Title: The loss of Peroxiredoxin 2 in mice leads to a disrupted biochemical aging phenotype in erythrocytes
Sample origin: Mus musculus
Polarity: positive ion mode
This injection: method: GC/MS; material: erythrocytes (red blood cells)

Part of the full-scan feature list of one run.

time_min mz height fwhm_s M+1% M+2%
5.42 189.1 1.6e5 1 - -
5.42 206.1 1.6e5 1 - -
5.42 205.2 1.6e5 1 - -
5.42 171.1 1.5e5 1 19 -
5.42 133.0 1.5e5 1 - -
5.42 208.1 1.5e5 6 - -
5.42 155.0 1.5e5 1 - -
5.42 131.0 1.5e5 1 - -
5.42 59.1 1.5e5 2 - -
5.42 193.1 1.3e5 1 - -
5.42 100.0 1.3e5 2 - -
5.42 190.2 1.2e5 1 - -
5.42 252.2 1.2e5 1 26 29
5.42 174.0 1.2e5 1 - -
5.42 224.2 1.2e5 1 - -
5.42 116.2 1.1e5 2 - -
5.42 227.1 1.1e5 1 - -
5.42 145.3 9.5e4 1 - -
5.42 144.2 8.8e4 1 - -
5.42 219.5 8.2e4 1 - -
5.42 340.0 8.0e4 1 - -
5.42 220.0 7.7e4 2 - -
5.42 102.2 6.9e4 1 - -
5.42 150.6 6.8e4 2 - -
5.42 129.7 6.6e4 2 - -
5.42 101.0 6.5e4 2 - -
5.43 191.1 1.8e5 1 - -
5.43 130.2 1.2e5 2 - -
5.43 149.2 1.2e5 2 - -
5.43 132.1 1.0e5 1 - -
5.43 204.5 8.6e4 1 - -
5.43 100.3 7.7e4 2 - -
5.44 187.8 9.3e4 4 - -
5.44 68.2 9.5e4 3 - -
5.44 96.1 8.5e4 2 - -
5.45 112.1 1.4e5 2 - -
5.45 98.1 2.1e5 2 - -
5.45 124.3 9.7e4 1 - -
5.45 83.3 6.7e4 1 - -
5.45 55.2 1.4e5 3 - -
5.46 125.2 2.1e5 2 - -
5.46 66.3 8.0e4 2 - -
5.46 82.2 7.4e4 3 - -
5.46 86.1 1.4e5 2 - -
5.46 54.1 7.0e4 3 - -
5.47 58.2 2.1e5 2 - -
5.47 67.1 6.6e4 2 - -
5.47 57.1 1.2e5 4 - -
5.48 211.1 1.1e5 1 13 -
5.49 131.1 1.1e5 3 - -
5.49 280.9 1.0e5 3 26 -
5.50 267.1 6.6e4 2 - -
5.50 206.2 6.5e4 3 - -
5.53 176.1 9.4e4 1 - -
5.54 130.1 7.4e4 1 - -
5.54 192.5 7.3e4 3 - -
5.55 281.1 1.6e5 2 - -
5.55 392.2 2.8e5 1 18 5
5.55 208.1 1.9e5 3 - -
5.56 192.1 1.7e5 2 - -
5.56 148.1 1.5e5 3 - -
5.56 247.5 1.3e5 1 - -
5.56 209.1 1.3e5 3 - -
5.56 211.2 7.9e4 1 - -
5.56 190.2 7.3e4 2 - -
5.56 205.1 3.2e5 1 - -
5.56 220.3 3.1e5 1 - -
5.56 188.1 3.0e5 2 - -
5.56 336.2 1.9e5 1 27 -
5.56 189.1 1.9e5 1 - -
5.56 224.1 1.8e5 1 - -
5.56 133.2 1.7e5 2 - -
5.56 193.2 1.6e5 2 18 -
5.56 168.2 1.6e5 1 - -
5.56 252.1 1.5e5 1 - -
5.56 232.2 9.7e4 1 - -
5.56 172.0 7.8e4 1 - -
5.56 158.1 6.8e4 1 - -
5.56 174.1 6.5e4 1 - -
5.57 100.0 3.4e5 1 - -
5.57 191.1 2.2e5 2 - -
5.57 71.4 2.2e5 1 - -
5.57 59.1 1.6e5 2 - -
5.57 216.1 1.5e5 2 - -
5.57 146.2 1.5e5 2 - -
5.57 132.9 1.2e5 2 - -
5.57 145.4 1.1e5 2 - -
5.57 149.2 1.0e5 2 - -
5.57 209.6 8.7e4 3 - -
5.57 206.3 1.9e5 2 - -
5.58 56.2 7.2e4 2 - -
5.63 66.2 1.0e5 3 - -
5.63 102.2 8.7e4 2 - -
5.63 242.4 8.5e4 1 - -
5.63 132.0 8.2e4 2 - -
5.63 96.4 8.1e4 2 - -
5.63 206.7 2.2e5 2 - -
5.63 133.1 2.1e5 1 - -
5.63 131.1 1.9e5 1 - -
5.63 177.1 1.6e5 1 - -
